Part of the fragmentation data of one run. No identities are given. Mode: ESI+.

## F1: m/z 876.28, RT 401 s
# TOP (> 70 %)
392.30
# HIGH (30–70 %)
408.31
# MID (10–30 %)
394.31 / 393.30 / 424.33
# LOW (≤ 10 %)
425.52 / 407.35 / 856.76 / 857.71 / 409.36 / 858.95 / 423.59 / 406.35 / 426.23 / 848.23 / 804.22 / 818.77

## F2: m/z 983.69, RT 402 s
# TOP (> 70 %)
641.21
# HIGH (30–70 %)
964.81
# MID (10–30 %)
965.73 / 963.79 / 515.71 / 966.87 / 642.16
# LOW (≤ 10 %)
503.47 / 492.74 / 623.01 / 509.46 / 531.55 / 517.48 / 496.58 / 527.73 / 535.68 / 529.59 / 925.50

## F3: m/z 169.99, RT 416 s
# TOP (> 70 %)
150.93
# HIGH (30–70 %)
152.03
# MID (10–30 %)
123.13
# LOW (≤ 10 %)
94.95 / 109.05 / 153.08 / 127.01 / 125.00 / 140.95

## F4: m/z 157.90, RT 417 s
# TOP (> 70 %)
90.85
# HIGH (30–70 %)
139.02
# MID (10–30 %)
112.99 / 101.99 / 106.88
# LOW (≤ 10 %)
140.05 / 140.95 / 121.13 / 129.95

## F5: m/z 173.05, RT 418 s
# TOP (> 70 %)
155.05
# HIGH (30–70 %)
129.95 / 154.06
# MID (10–30 %)
137.01 / 129.00 / 56.94 / 112.10 / 114.14
# LOW (≤ 10 %)
113.04 / 156.10 / 55.90 / 132.09 / 97.13 / 130.77

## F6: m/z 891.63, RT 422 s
# TOP (> 70 %)
873.86 / 872.87
# HIGH (30–70 %)
465.55 / 423.40 / 437.44 / 872.21 / 467.47 / 451.43 / 537.54 / 435.39 / 455.46 / 453.58 / 464.60 / 449.49 / 439.39 / 481.53 / 860.84
# MID (10–30 %)
408.33

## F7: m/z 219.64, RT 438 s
# TOP (> 70 %)
201.03
# HIGH (30–70 %)
118.98 / 202.14
# MID (10–30 %)
117.80 / 176.07 / 173.15 / 89.90 / 101.99 / 116.85 / 203.17 / 177.94 / 131.74 / 159.08 / 210.99 / 129.96
# LOW (≤ 10 %)
176.92 / 160.11 / 210.01

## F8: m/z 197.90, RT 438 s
# TOP (> 70 %)
154.00
# HIGH (30–70 %)
179.98
# MID (10–30 %)
180.93 / 169.00 / 178.97
# LOW (≤ 10 %)
137.92 / 162.86 / 154.94 / 151.95 / 122.93 / 94.98 / 152.92 / 169.99 / 151.01 / 69.93 / 176.52 / 71.99 / 137.03

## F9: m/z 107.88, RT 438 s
# TOP (> 70 %)
95.89
# HIGH (30–70 %)
78.97 / 92.89
# MID (10–30 %)
80.04 / 98.01 / 101.93 / 86.62 / 93.94 / 90.87 / 100.85
# LOW (≤ 10 %)
92.00 / 61.00

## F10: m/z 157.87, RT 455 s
# TOP (> 70 %)
138.89
# MID (10–30 %)
101.91 / 110.97 / 121.01
# LOW (≤ 10 %)
128.82 / 139.92 / 96.95 / 115.84 / 145.65 / 129.91 / 111.93 / 82.87 / 98.93 / 94.90 / 80.95 / 106.85 / 141.03 / 114.97

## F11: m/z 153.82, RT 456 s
# TOP (> 70 %)
134.96
# HIGH (30–70 %)
108.89 / 92.96 / 80.92 / 106.88 / 94.98
# MID (10–30 %)
135.88 / 70.81 / 68.87 / 124.89 / 96.86 / 82.88 / 110.90
# LOW (≤ 10 %)
56.82 / 109.85 / 93.87 / 141.27 / 71.94

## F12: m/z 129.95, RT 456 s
# TOP (> 70 %)
110.86
# HIGH (30–70 %)
83.85
# MID (10–30 %)
82.87
# LOW (≤ 10 %)
111.86 / 100.85 / 73.91 / 101.87 / 118.97 / 117.84 / 68.84 / 70.81 / 120.47 / 56.74 / 86.84 / 87.87

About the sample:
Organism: Streptomyces coelicolor
Acquired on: LTQ FT
Preparation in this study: nanoDESI-MS directly from colonies on agar; polar and non-polar extraction solvents; LTQ FT instrument.
Material: colony on agar
Strain: M145
Treatment: untreated control
Title: Streptomyces coelicolor vs. bacterial signaling molecules
